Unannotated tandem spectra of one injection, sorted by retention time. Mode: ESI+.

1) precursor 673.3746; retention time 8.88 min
m=670.461 h=100, m=670.964 h=73, m=671.464 h=35, m=673.373 h=34, m=669.955 h=16, m=407.207 h=15

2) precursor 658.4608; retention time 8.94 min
m=115.076 h=100, m=655.440 h=41, m=311.185 h=33, m=445.276 h=25, m=387.243 h=24, m=503.309 h=15, m=655.935 h=15, m=656.449 h=13, m=329.195 h=13, m=561.364 h=12, m=157.126 h=12, m=175.133 h=12, m=643.454 h=11, m=173.122 h=11

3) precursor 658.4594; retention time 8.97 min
m=655.433 h=100, m=655.938 h=73, m=656.439 h=36, m=115.075 h=30, m=387.236 h=13, m=117.093 h=12, m=643.454 h=11, m=503.320 h=9, m=311.300 h=7, m=656.931 h=6, m=312.296 h=6, m=169.025 h=5, m=125.000 h=5, m=157.123 h=5

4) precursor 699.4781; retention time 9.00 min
m=699.479 h=100, m=184.073 h=19, m=117.091 h=6, m=563.373 h=3, m=505.336 h=3, m=389.251 h=3, m=447.293 h=3, m=175.133 h=3, m=697.473 h=2, m=621.414 h=2, m=186.125 h=2, m=233.174 h=2, m=679.461 h=2, m=215.144 h=2

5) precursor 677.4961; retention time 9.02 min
m=365.136 h=100, m=337.105 h=47, m=366.139 h=20, m=117.091 h=10, m=338.106 h=9, m=175.134 h=8, m=108.086 h=6, m=157.123 h=5

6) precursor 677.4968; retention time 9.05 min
m=365.136 h=100, m=337.104 h=44, m=366.138 h=17, m=175.133 h=9, m=117.092 h=9, m=157.122 h=7, m=108.086 h=7, m=338.107 h=6, m=87.045 h=6, m=233.176 h=5, m=137.107 h=4, m=115.076 h=4

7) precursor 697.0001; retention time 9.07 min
m=505.341 h=100, m=117.091 h=99, m=693.455 h=92, m=175.133 h=75, m=694.460 h=71, m=447.291 h=63, m=563.375 h=61, m=389.251 h=56, m=186.125 h=44, m=621.422 h=41, m=233.174 h=40, m=99.081 h=40, m=679.461 h=36, m=115.076 h=34

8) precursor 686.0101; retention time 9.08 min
m=115.076 h=100, m=117.091 h=83, m=447.293 h=62, m=389.253 h=59, m=621.415 h=58, m=175.134 h=55, m=505.335 h=53, m=233.176 h=43, m=563.379 h=43, m=99.081 h=34, m=331.211 h=33, m=313.198 h=32, m=679.463 h=31, m=157.125 h=29

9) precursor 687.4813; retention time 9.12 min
m=115.075 h=100, m=387.237 h=38, m=445.279 h=32, m=684.452 h=31, m=684.956 h=25, m=117.092 h=21, m=503.321 h=20, m=175.135 h=17, m=157.121 h=17, m=173.120 h=17, m=685.465 h=17, m=311.183 h=16, m=389.250 h=16, m=505.333 h=15

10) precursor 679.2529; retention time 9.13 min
m=365.137 h=100, m=337.105 h=53, m=366.140 h=23, m=677.450 h=9, m=338.108 h=8

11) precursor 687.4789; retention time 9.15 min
m=684.455 h=100, m=115.075 h=80, m=684.957 h=73, m=685.460 h=47, m=387.236 h=29, m=445.277 h=22, m=311.189 h=17, m=503.324 h=15, m=685.967 h=14, m=117.092 h=14, m=175.134 h=13, m=156.095 h=11, m=685.529 h=11, m=561.362 h=10

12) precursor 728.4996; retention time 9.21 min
m=728.500 h=100, m=725.494 h=13, m=725.835 h=13, m=726.170 h=11, m=726.500 h=6, m=447.294 h=5, m=724.969 h=4, m=389.251 h=4, m=117.091 h=4, m=175.133 h=4, m=563.375 h=4, m=505.334 h=3, m=679.462 h=3, m=184.075 h=3

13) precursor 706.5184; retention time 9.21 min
m=365.136 h=100, m=184.073 h=71, m=117.091 h=32, m=175.133 h=26, m=108.086 h=20, m=366.139 h=20, m=703.458 h=16, m=87.044 h=15, m=702.955 h=14, m=157.123 h=13, m=115.075 h=13, m=233.175 h=13, m=99.081 h=10, m=703.530 h=9

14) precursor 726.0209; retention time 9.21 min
m=724.471 h=100, m=723.479 h=81, m=447.294 h=64, m=117.091 h=53, m=175.134 h=48, m=505.335 h=44, m=679.462 h=38, m=389.253 h=36, m=563.379 h=36, m=233.175 h=30, m=621.413 h=29, m=723.396 h=28, m=186.124 h=27, m=313.197 h=24

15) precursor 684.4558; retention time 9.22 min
m=684.454 h=100, m=680.944 h=11, m=681.451 h=8, m=337.104 h=6, m=87.044 h=6, m=366.139 h=6, m=365.136 h=5, m=367.138 h=4, m=661.451 h=3, m=681.943 h=3, m=117.093 h=3, m=661.949 h=3, m=200.122 h=3, m=338.112 h=3

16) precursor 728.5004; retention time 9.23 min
m=728.500 h=100, m=725.832 h=10, m=725.496 h=8, m=726.167 h=8, m=447.295 h=5, m=389.253 h=4, m=726.504 h=4, m=117.091 h=4, m=505.334 h=4, m=563.378 h=3, m=621.414 h=3, m=186.125 h=3, m=175.133 h=3, m=679.464 h=2

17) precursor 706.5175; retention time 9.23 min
m=365.137 h=100, m=184.074 h=59, m=117.091 h=45, m=175.133 h=38, m=108.086 h=23, m=157.122 h=19, m=87.045 h=18, m=366.139 h=16, m=99.081 h=16, m=702.957 h=16, m=115.075 h=15, m=137.107 h=13, m=233.177 h=11, m=166.129 h=9

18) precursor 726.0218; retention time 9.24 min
m=723.478 h=100, m=117.092 h=94, m=724.475 h=93, m=447.293 h=91, m=175.134 h=75, m=505.338 h=75, m=389.251 h=74, m=621.421 h=69, m=563.376 h=64, m=679.460 h=53, m=186.125 h=47, m=233.176 h=43, m=157.105 h=41, m=115.076 h=37

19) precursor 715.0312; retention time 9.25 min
m=117.092 h=100, m=447.293 h=73, m=175.134 h=68, m=389.251 h=58, m=621.419 h=53, m=505.338 h=52, m=563.378 h=41, m=233.174 h=39, m=115.076 h=38, m=679.460 h=37, m=313.198 h=28, m=331.211 h=27, m=157.122 h=27, m=186.123 h=23

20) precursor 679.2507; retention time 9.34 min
m=365.136 h=100, m=337.105 h=50, m=366.139 h=21, m=338.108 h=9

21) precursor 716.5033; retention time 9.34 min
m=713.476 h=100, m=713.978 h=79, m=714.479 h=33, m=115.076 h=27, m=447.294 h=18, m=389.251 h=14, m=117.092 h=14, m=175.132 h=13, m=438.288 h=11, m=505.332 h=11, m=467.309 h=11, m=184.074 h=11, m=563.375 h=10, m=387.236 h=10

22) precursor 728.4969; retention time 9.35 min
m=725.833 h=100, m=725.499 h=99, m=728.497 h=92, m=726.169 h=77, m=726.499 h=50, m=726.836 h=15, m=184.072 h=8, m=726.984 h=7, m=115.077 h=6, m=679.463 h=5, m=117.093 h=5, m=389.254 h=4, m=725.412 h=4

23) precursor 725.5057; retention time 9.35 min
m=725.499 h=100, m=723.480 h=27, m=723.391 h=23, m=115.076 h=14, m=447.292 h=12, m=679.461 h=12, m=467.310 h=12, m=496.332 h=12, m=563.375 h=12, m=117.091 h=12, m=438.288 h=12, m=409.269 h=11, m=389.251 h=9, m=505.333 h=9

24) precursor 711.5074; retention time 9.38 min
m=709.461 h=100, m=365.136 h=88, m=175.132 h=71, m=117.091 h=71, m=366.139 h=58, m=87.045 h=56, m=157.122 h=48, m=108.087 h=47, m=233.175 h=46, m=447.297 h=43, m=389.252 h=35, m=505.334 h=34, m=621.421 h=33, m=137.107 h=32

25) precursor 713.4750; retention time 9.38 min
m=713.476 h=100, m=117.092 h=10, m=175.133 h=10, m=87.044 h=9, m=447.293 h=9, m=115.076 h=9, m=505.330 h=8, m=621.419 h=8, m=389.251 h=7, m=108.086 h=6, m=157.123 h=6, m=563.376 h=6, m=233.176 h=6, m=99.081 h=5

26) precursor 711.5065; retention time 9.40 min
m=117.092 h=100, m=709.460 h=96, m=366.142 h=86, m=365.135 h=77, m=175.133 h=70, m=108.086 h=67, m=87.045 h=58, m=233.175 h=47, m=115.077 h=46, m=157.122 h=41, m=447.294 h=40, m=99.081 h=38, m=563.377 h=37, m=505.335 h=37

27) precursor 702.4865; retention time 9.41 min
m=184.074 h=100, m=365.135 h=84, m=87.045 h=72, m=117.092 h=40, m=157.123 h=37, m=175.134 h=34, m=99.080 h=23, m=233.176 h=22, m=339.290 h=22, m=115.075 h=20, m=417.244 h=18, m=203.128 h=17, m=533.327 h=14, m=261.172 h=13

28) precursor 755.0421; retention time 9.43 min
m=117.091 h=100, m=447.294 h=98, m=505.335 h=80, m=175.133 h=79, m=389.252 h=76, m=563.377 h=65, m=679.462 h=63, m=184.074 h=55, m=621.418 h=54, m=753.489 h=52, m=186.125 h=47, m=233.176 h=45, m=157.103 h=43, m=737.504 h=37

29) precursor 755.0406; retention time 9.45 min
m=175.134 h=100, m=447.293 h=96, m=117.091 h=91, m=505.336 h=83, m=563.379 h=71, m=621.415 h=71, m=389.252 h=65, m=186.124 h=62, m=679.459 h=61, m=184.074 h=60, m=753.485 h=44, m=233.176 h=42, m=737.501 h=42, m=115.075 h=41

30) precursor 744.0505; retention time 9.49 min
m=184.074 h=100, m=117.091 h=52, m=115.076 h=46, m=447.290 h=40, m=505.335 h=34, m=389.252 h=34, m=175.133 h=30, m=621.419 h=25, m=563.376 h=22, m=742.496 h=20, m=233.174 h=19, m=679.461 h=18, m=387.236 h=17, m=157.104 h=16

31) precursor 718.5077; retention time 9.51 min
m=438.290 h=100, m=447.294 h=96, m=117.091 h=92, m=409.268 h=91, m=467.310 h=84, m=505.334 h=78, m=563.375 h=70, m=380.249 h=69, m=175.132 h=65, m=184.074 h=64, m=389.250 h=64, m=679.460 h=62, m=621.416 h=60, m=525.352 h=58

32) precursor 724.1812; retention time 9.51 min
m=721.486 h=100, m=720.983 h=81, m=467.306 h=64, m=409.267 h=63, m=117.091 h=55, m=438.291 h=55, m=175.133 h=53, m=184.074 h=49, m=722.491 h=48, m=447.291 h=48, m=525.355 h=47, m=496.334 h=43, m=679.461 h=43, m=621.420 h=40

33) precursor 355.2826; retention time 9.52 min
m=355.282 h=100, m=290.885 h=6, m=105.035 h=6, m=353.201 h=5

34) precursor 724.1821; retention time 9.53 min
m=679.459 h=100, m=409.268 h=100, m=117.091 h=92, m=467.308 h=89, m=447.293 h=88, m=438.291 h=86, m=720.986 h=80, m=389.251 h=80, m=175.132 h=79, m=563.381 h=78, m=621.420 h=69, m=721.492 h=63, m=505.337 h=58, m=496.331 h=55

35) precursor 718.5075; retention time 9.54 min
m=117.091 h=100, m=438.290 h=76, m=447.295 h=75, m=467.311 h=68, m=496.332 h=66, m=409.268 h=55, m=175.134 h=51, m=389.252 h=50, m=184.074 h=48, m=380.247 h=46, m=157.123 h=44, m=525.353 h=43, m=621.421 h=43, m=505.337 h=43

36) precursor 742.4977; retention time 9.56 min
m=742.497 h=100, m=184.074 h=21, m=87.045 h=7, m=115.075 h=5, m=117.091 h=4, m=505.342 h=3, m=679.458 h=3, m=203.131 h=3, m=389.252 h=3, m=737.502 h=3, m=417.247 h=3, m=621.417 h=3, m=601.518 h=3, m=563.378 h=3

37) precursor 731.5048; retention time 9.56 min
m=184.074 h=100, m=87.044 h=84, m=339.291 h=35, m=417.247 h=34, m=475.289 h=33, m=157.123 h=32, m=117.091 h=28, m=115.076 h=26, m=175.133 h=25, m=337.107 h=23, m=233.177 h=21, m=728.503 h=21, m=591.375 h=19, m=108.087 h=19

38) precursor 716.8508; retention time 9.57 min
m=117.091 h=100, m=467.310 h=93, m=438.290 h=86, m=447.295 h=81, m=505.338 h=68, m=389.252 h=66, m=409.270 h=64, m=175.135 h=61, m=496.331 h=59, m=380.248 h=53, m=563.378 h=51, m=467.813 h=44, m=186.125 h=43, m=679.462 h=42

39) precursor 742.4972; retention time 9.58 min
m=742.497 h=100, m=184.074 h=24, m=87.045 h=8, m=117.093 h=3, m=737.513 h=3, m=99.080 h=3, m=679.463 h=3, m=505.336 h=3, m=175.133 h=2, m=447.292 h=2, m=621.422 h=2, m=115.075 h=2, m=719.495 h=2, m=157.120 h=2

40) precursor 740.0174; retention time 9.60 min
m=87.044 h=100, m=737.497 h=71, m=184.073 h=60, m=417.247 h=41, m=679.459 h=38, m=621.419 h=37, m=563.375 h=36, m=719.495 h=36, m=601.521 h=36, m=115.077 h=35, m=117.090 h=35, m=738.503 h=32, m=233.173 h=31, m=337.104 h=29

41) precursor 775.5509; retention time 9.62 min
m=117.091 h=100, m=175.133 h=85, m=447.292 h=80, m=389.252 h=78, m=505.333 h=71, m=184.074 h=69, m=563.376 h=62, m=621.421 h=57, m=233.175 h=52, m=679.461 h=46, m=157.123 h=44, m=737.505 h=37, m=186.125 h=35, m=115.075 h=32

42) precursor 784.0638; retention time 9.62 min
m=184.074 h=100, m=117.091 h=45, m=447.292 h=37, m=505.333 h=35, m=175.135 h=33, m=621.418 h=33, m=563.377 h=31, m=389.250 h=30, m=679.461 h=23, m=157.122 h=22, m=157.105 h=22, m=233.175 h=20, m=737.504 h=19, m=186.125 h=19

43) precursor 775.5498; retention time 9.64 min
m=117.092 h=100, m=447.293 h=91, m=175.133 h=87, m=389.251 h=68, m=505.335 h=68, m=563.376 h=58, m=621.417 h=54, m=233.175 h=51, m=184.074 h=44, m=679.462 h=43, m=157.122 h=43, m=115.076 h=38, m=737.500 h=36, m=186.124 h=35

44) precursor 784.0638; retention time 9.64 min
m=184.073 h=100, m=447.293 h=56, m=175.133 h=53, m=117.092 h=49, m=505.338 h=44, m=389.250 h=43, m=563.377 h=41, m=679.460 h=34, m=621.417 h=32, m=233.176 h=29, m=186.125 h=29, m=157.123 h=28, m=737.501 h=23, m=157.104 h=22

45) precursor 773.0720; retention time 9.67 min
m=117.091 h=100, m=175.134 h=82, m=447.294 h=77, m=505.336 h=72, m=389.251 h=61, m=563.377 h=58, m=621.419 h=56, m=115.075 h=48, m=184.074 h=45, m=679.462 h=44, m=737.502 h=38, m=157.122 h=37, m=233.175 h=36, m=157.104 h=34

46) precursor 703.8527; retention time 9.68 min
m=365.137 h=100, m=184.074 h=39, m=117.092 h=24, m=366.139 h=17, m=175.134 h=15, m=115.076 h=12, m=233.173 h=9, m=87.044 h=8, m=108.086 h=8, m=157.124 h=7, m=701.460 h=7, m=339.289 h=7, m=99.081 h=6

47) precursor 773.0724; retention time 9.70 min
m=771.518 h=100, m=117.091 h=76, m=115.076 h=66, m=175.133 h=64, m=389.252 h=59, m=447.294 h=51, m=184.074 h=47, m=621.418 h=46, m=505.334 h=45, m=563.376 h=38, m=679.460 h=38, m=737.503 h=29, m=157.122 h=27, m=233.174 h=25

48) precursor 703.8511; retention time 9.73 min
m=365.136 h=100, m=184.073 h=36, m=117.091 h=19, m=366.141 h=14, m=175.133 h=12, m=115.076 h=11, m=157.124 h=10, m=99.081 h=7, m=339.292 h=7, m=87.045 h=6, m=701.427 h=6, m=233.176 h=5, m=701.485 h=4

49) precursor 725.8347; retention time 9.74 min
m=725.834 h=100, m=438.288 h=10, m=117.091 h=9, m=409.265 h=8, m=447.293 h=8, m=389.251 h=7, m=380.249 h=7, m=467.312 h=6, m=496.331 h=6, m=505.336 h=6, m=525.352 h=6, m=563.375 h=5, m=621.418 h=5, m=679.461 h=5

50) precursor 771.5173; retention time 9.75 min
m=771.517 h=100, m=184.074 h=11, m=115.076 h=7, m=87.045 h=6, m=117.091 h=6, m=679.462 h=5, m=447.292 h=4, m=175.134 h=4, m=389.250 h=4, m=621.418 h=4, m=737.501 h=3, m=563.380 h=3, m=505.334 h=3, m=445.277 h=3

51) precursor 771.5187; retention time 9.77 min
m=771.517 h=100, m=184.073 h=12, m=87.044 h=6, m=117.091 h=4, m=505.335 h=4, m=115.076 h=4, m=447.294 h=3, m=621.417 h=3, m=417.245 h=3, m=679.457 h=3, m=389.248 h=3, m=563.374 h=3, m=157.122 h=3, m=99.080 h=3

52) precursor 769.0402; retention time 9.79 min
m=184.074 h=100, m=87.045 h=56, m=767.495 h=51, m=117.091 h=40, m=200.122 h=32, m=337.107 h=32, m=679.466 h=31, m=99.080 h=30, m=475.288 h=29, m=621.420 h=28, m=203.130 h=28, m=417.246 h=27, m=115.076 h=26, m=261.170 h=26

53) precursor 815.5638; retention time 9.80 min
m=815.563 h=100, m=447.294 h=7, m=184.074 h=7, m=505.336 h=5, m=175.134 h=5, m=563.378 h=5, m=621.418 h=5, m=117.091 h=4, m=186.124 h=4, m=389.251 h=4, m=679.460 h=4, m=737.504 h=4, m=233.174 h=3, m=795.540 h=3

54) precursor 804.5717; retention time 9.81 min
m=117.092 h=100, m=175.133 h=93, m=447.295 h=82, m=505.335 h=64, m=563.377 h=63, m=389.252 h=62, m=679.464 h=53, m=621.418 h=52, m=737.503 h=51, m=157.122 h=51, m=233.175 h=50, m=802.891 h=46, m=115.075 h=38, m=186.124 h=33

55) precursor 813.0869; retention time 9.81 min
m=447.293 h=100, m=117.091 h=100, m=184.073 h=95, m=505.336 h=89, m=621.419 h=83, m=175.133 h=74, m=679.461 h=72, m=389.251 h=69, m=563.377 h=60, m=186.124 h=59, m=737.505 h=52, m=233.176 h=51, m=157.123 h=48, m=157.104 h=43

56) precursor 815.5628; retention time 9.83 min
m=815.563 h=100, m=447.294 h=6, m=505.334 h=5, m=621.417 h=5, m=563.377 h=5, m=389.252 h=5, m=737.499 h=4, m=679.460 h=4, m=117.092 h=4, m=175.133 h=4, m=186.124 h=3, m=795.544 h=3, m=157.122 h=2, m=233.174 h=2

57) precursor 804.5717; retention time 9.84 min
m=117.091 h=100, m=175.133 h=91, m=447.293 h=84, m=563.377 h=67, m=389.251 h=64, m=505.336 h=61, m=621.420 h=55, m=679.459 h=51, m=233.176 h=46, m=115.076 h=45, m=157.122 h=41, m=737.502 h=41, m=186.124 h=38, m=795.546 h=34

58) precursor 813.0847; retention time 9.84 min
m=447.294 h=100, m=117.091 h=93, m=505.335 h=91, m=621.418 h=84, m=563.378 h=81, m=679.460 h=74, m=389.251 h=65, m=175.133 h=61, m=737.502 h=59, m=186.125 h=52, m=184.074 h=47, m=233.176 h=43, m=795.543 h=43, m=157.105 h=42

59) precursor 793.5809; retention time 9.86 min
m=117.091 h=100, m=175.134 h=85, m=108.086 h=76, m=157.123 h=55, m=233.175 h=46, m=115.076 h=45, m=137.107 h=43, m=99.081 h=42, m=87.045 h=36, m=184.074 h=27, m=166.127 h=19, m=291.218 h=12, m=367.270 h=12, m=425.309 h=11

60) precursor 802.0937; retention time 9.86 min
m=175.134 h=100, m=117.091 h=89, m=447.293 h=86, m=505.335 h=82, m=389.252 h=78, m=563.379 h=70, m=621.420 h=69, m=679.461 h=59, m=737.501 h=58, m=115.075 h=56, m=157.122 h=53, m=233.176 h=46, m=186.124 h=36, m=795.541 h=34

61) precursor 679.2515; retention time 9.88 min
m=365.136 h=100, m=337.105 h=49, m=366.140 h=23, m=338.108 h=10

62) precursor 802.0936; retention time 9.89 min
m=117.091 h=100, m=800.540 h=98, m=447.293 h=92, m=175.133 h=75, m=505.335 h=73, m=563.378 h=72, m=389.251 h=67, m=679.458 h=63, m=621.417 h=59, m=115.076 h=56, m=737.501 h=50, m=157.122 h=46, m=233.175 h=43, m=99.081 h=42

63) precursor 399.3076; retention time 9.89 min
m=399.309 h=100, m=396.460 h=15, m=397.460 h=5, m=337.112 h=4

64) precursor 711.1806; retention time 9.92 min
m=365.137 h=100, m=366.142 h=96, m=108.087 h=40, m=117.092 h=39, m=175.134 h=35, m=709.466 h=30, m=233.175 h=20, m=447.295 h=19, m=137.107 h=18, m=157.121 h=18, m=679.459 h=15, m=87.046 h=13, m=337.105 h=13, m=99.080 h=12

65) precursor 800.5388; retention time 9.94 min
m=800.539 h=100, m=115.076 h=13, m=175.133 h=13, m=117.091 h=12, m=447.293 h=11, m=505.336 h=10, m=389.252 h=9, m=621.416 h=9, m=563.375 h=8, m=679.459 h=8, m=737.503 h=8, m=157.123 h=7, m=87.044 h=6, m=233.175 h=6

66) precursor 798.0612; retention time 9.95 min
m=117.091 h=100, m=87.045 h=99, m=175.134 h=91, m=795.545 h=82, m=115.076 h=68, m=99.082 h=64, m=233.174 h=53, m=157.123 h=51, m=621.419 h=37, m=475.289 h=35, m=447.296 h=34, m=200.122 h=34, m=505.333 h=33, m=737.502 h=31

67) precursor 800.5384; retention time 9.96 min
m=800.540 h=100, m=117.091 h=9, m=87.044 h=9, m=679.461 h=7, m=563.378 h=7, m=175.133 h=6, m=99.081 h=6, m=447.291 h=6, m=505.333 h=5, m=233.174 h=5, m=389.251 h=5, m=621.416 h=5, m=737.497 h=5, m=115.075 h=5

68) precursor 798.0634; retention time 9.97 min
m=87.045 h=100, m=795.541 h=96, m=117.091 h=87, m=157.122 h=80, m=175.134 h=69, m=115.078 h=62, m=505.331 h=56, m=233.175 h=56, m=737.502 h=56, m=533.328 h=53, m=447.296 h=52, m=417.248 h=52, m=525.352 h=48, m=200.121 h=48

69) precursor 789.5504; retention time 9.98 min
m=184.074 h=100, m=87.044 h=14, m=117.092 h=10, m=175.133 h=10, m=108.086 h=9, m=99.081 h=8, m=115.074 h=8, m=185.075 h=8, m=157.122 h=8, m=417.246 h=7, m=233.174 h=6, m=475.286 h=6, m=203.128 h=6, m=445.233 h=5

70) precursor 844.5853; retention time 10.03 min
m=844.583 h=100, m=563.377 h=6, m=505.334 h=6, m=447.293 h=6, m=117.091 h=6, m=679.461 h=5, m=389.252 h=5, m=621.418 h=5, m=186.124 h=5, m=175.133 h=5, m=737.501 h=4, m=795.544 h=4, m=233.175 h=3, m=157.105 h=3

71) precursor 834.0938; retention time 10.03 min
m=117.091 h=100, m=175.134 h=86, m=447.293 h=85, m=505.336 h=76, m=679.462 h=66, m=563.377 h=64, m=233.175 h=61, m=389.252 h=57, m=737.503 h=50, m=115.076 h=49, m=621.418 h=48, m=157.122 h=41, m=186.125 h=36, m=795.542 h=34

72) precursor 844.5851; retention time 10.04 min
m=844.583 h=100, m=447.293 h=8, m=621.419 h=6, m=563.376 h=6, m=505.334 h=6, m=117.091 h=5, m=389.251 h=5, m=679.460 h=5, m=737.500 h=5, m=175.133 h=4, m=186.125 h=4, m=795.544 h=3, m=157.105 h=3, m=157.121 h=3

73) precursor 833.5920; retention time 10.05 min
m=117.091 h=100, m=175.133 h=93, m=447.293 h=82, m=505.335 h=75, m=389.252 h=66, m=679.462 h=58, m=563.376 h=57, m=621.417 h=53, m=115.076 h=53, m=233.176 h=52, m=157.122 h=50, m=737.501 h=46, m=186.124 h=35, m=157.105 h=32

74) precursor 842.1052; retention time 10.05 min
m=505.334 h=100, m=175.133 h=95, m=117.091 h=89, m=447.293 h=89, m=563.376 h=88, m=621.419 h=85, m=679.462 h=82, m=389.252 h=77, m=737.501 h=76, m=186.125 h=65, m=233.176 h=62, m=157.122 h=55, m=795.546 h=47, m=157.103 h=41

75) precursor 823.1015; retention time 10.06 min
m=117.091 h=100, m=175.133 h=90, m=108.086 h=75, m=115.076 h=45, m=157.123 h=44, m=233.174 h=34, m=99.081 h=33, m=87.045 h=26, m=137.108 h=23, m=166.130 h=19, m=367.271 h=13, m=309.228 h=12, m=291.218 h=11, m=425.311 h=10

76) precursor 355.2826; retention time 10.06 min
m=355.283 h=100, m=143.074 h=5, m=130.157 h=5

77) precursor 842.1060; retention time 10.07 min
m=117.091 h=100, m=621.417 h=93, m=447.293 h=92, m=505.335 h=92, m=563.376 h=90, m=679.460 h=86, m=175.134 h=85, m=389.251 h=79, m=737.502 h=68, m=186.124 h=58, m=233.176 h=51, m=795.544 h=50, m=157.104 h=50, m=157.122 h=47

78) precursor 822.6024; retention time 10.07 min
m=117.092 h=100, m=175.133 h=87, m=108.086 h=59, m=157.123 h=45, m=233.175 h=44, m=115.076 h=43, m=87.045 h=36, m=99.081 h=31, m=166.128 h=21, m=137.107 h=21, m=367.271 h=13, m=291.215 h=12, m=309.228 h=10, m=176.137 h=9

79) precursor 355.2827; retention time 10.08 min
m=355.283 h=100, m=354.409 h=75, m=355.415 h=21

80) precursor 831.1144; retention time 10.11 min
m=829.560 h=100, m=117.091 h=47, m=175.133 h=41, m=447.293 h=36, m=505.335 h=33, m=679.461 h=31, m=563.377 h=31, m=389.252 h=29, m=621.419 h=28, m=115.076 h=26, m=233.175 h=24, m=157.122 h=24, m=737.503 h=22, m=795.545 h=19

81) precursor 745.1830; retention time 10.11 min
m=745.181 h=100, m=409.271 h=12, m=496.330 h=11, m=447.290 h=11, m=621.419 h=10, m=679.460 h=10, m=438.290 h=10, m=737.502 h=9, m=467.310 h=9, m=563.378 h=9, m=389.251 h=9, m=184.074 h=8, m=175.132 h=8, m=380.246 h=7

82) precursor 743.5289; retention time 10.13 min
m=117.091 h=100, m=737.504 h=90, m=447.294 h=89, m=438.288 h=80, m=467.309 h=79, m=175.132 h=66, m=186.124 h=66, m=409.267 h=65, m=679.461 h=65, m=496.334 h=65, m=563.377 h=61, m=505.337 h=58, m=525.353 h=56, m=389.252 h=53

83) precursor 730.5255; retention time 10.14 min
m=175.133 h=100, m=117.091 h=95, m=108.086 h=79, m=157.122 h=54, m=137.108 h=53, m=233.175 h=51, m=115.076 h=39, m=563.379 h=38, m=87.045 h=37, m=166.129 h=34, m=447.291 h=34, m=679.463 h=32, m=99.081 h=30, m=195.151 h=29

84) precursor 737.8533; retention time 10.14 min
m=117.091 h=100, m=438.291 h=97, m=505.337 h=96, m=447.294 h=83, m=175.134 h=80, m=467.311 h=75, m=409.269 h=72, m=496.331 h=63, m=380.247 h=60, m=389.250 h=58, m=621.418 h=57, m=563.379 h=54, m=679.461 h=50, m=525.351 h=49

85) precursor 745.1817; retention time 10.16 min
m=745.181 h=100, m=438.288 h=11, m=447.295 h=10, m=496.331 h=10, m=505.335 h=9, m=467.312 h=9, m=409.269 h=9, m=117.091 h=9, m=621.421 h=8, m=737.502 h=8, m=563.380 h=8, m=525.349 h=8, m=554.373 h=7, m=380.245 h=7

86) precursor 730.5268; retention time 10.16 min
m=108.087 h=100, m=117.091 h=100, m=175.134 h=94, m=233.177 h=56, m=115.076 h=56, m=137.107 h=54, m=157.123 h=48, m=87.045 h=47, m=166.128 h=39, m=99.080 h=35, m=505.336 h=32, m=186.124 h=28, m=563.377 h=28, m=679.456 h=28

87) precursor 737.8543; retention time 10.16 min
m=117.091 h=100, m=175.133 h=94, m=409.266 h=93, m=447.294 h=92, m=438.289 h=87, m=467.310 h=85, m=563.378 h=74, m=505.337 h=74, m=389.250 h=73, m=621.417 h=70, m=525.351 h=69, m=496.333 h=67, m=679.459 h=65, m=380.250 h=56

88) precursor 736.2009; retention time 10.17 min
m=447.294 h=100, m=438.290 h=96, m=467.311 h=86, m=175.132 h=85, m=117.091 h=77, m=496.333 h=76, m=525.354 h=75, m=409.267 h=70, m=380.248 h=59, m=505.338 h=58, m=389.251 h=57, m=563.376 h=56, m=409.770 h=52, m=679.459 h=51

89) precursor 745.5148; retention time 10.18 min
m=745.515 h=100, m=438.289 h=17, m=467.310 h=16, m=447.292 h=16, m=409.267 h=16, m=117.091 h=14, m=496.331 h=14, m=505.335 h=12, m=737.501 h=12, m=679.462 h=11, m=175.134 h=11, m=525.351 h=10, m=380.246 h=10, m=621.417 h=10

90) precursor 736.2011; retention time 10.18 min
m=438.288 h=100, m=117.092 h=95, m=467.311 h=89, m=447.293 h=88, m=175.133 h=81, m=505.336 h=64, m=496.330 h=62, m=389.252 h=61, m=409.266 h=61, m=233.175 h=61, m=525.356 h=54, m=563.375 h=53, m=621.420 h=49, m=380.247 h=45

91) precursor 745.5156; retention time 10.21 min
m=745.515 h=100, m=438.289 h=16, m=467.309 h=15, m=117.091 h=15, m=447.292 h=14, m=409.268 h=14, m=496.333 h=13, m=525.349 h=12, m=679.459 h=12, m=737.500 h=12, m=621.420 h=11, m=389.251 h=11, m=380.248 h=9, m=505.336 h=9

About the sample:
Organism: Homo sapiens
MS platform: maXis
Preparation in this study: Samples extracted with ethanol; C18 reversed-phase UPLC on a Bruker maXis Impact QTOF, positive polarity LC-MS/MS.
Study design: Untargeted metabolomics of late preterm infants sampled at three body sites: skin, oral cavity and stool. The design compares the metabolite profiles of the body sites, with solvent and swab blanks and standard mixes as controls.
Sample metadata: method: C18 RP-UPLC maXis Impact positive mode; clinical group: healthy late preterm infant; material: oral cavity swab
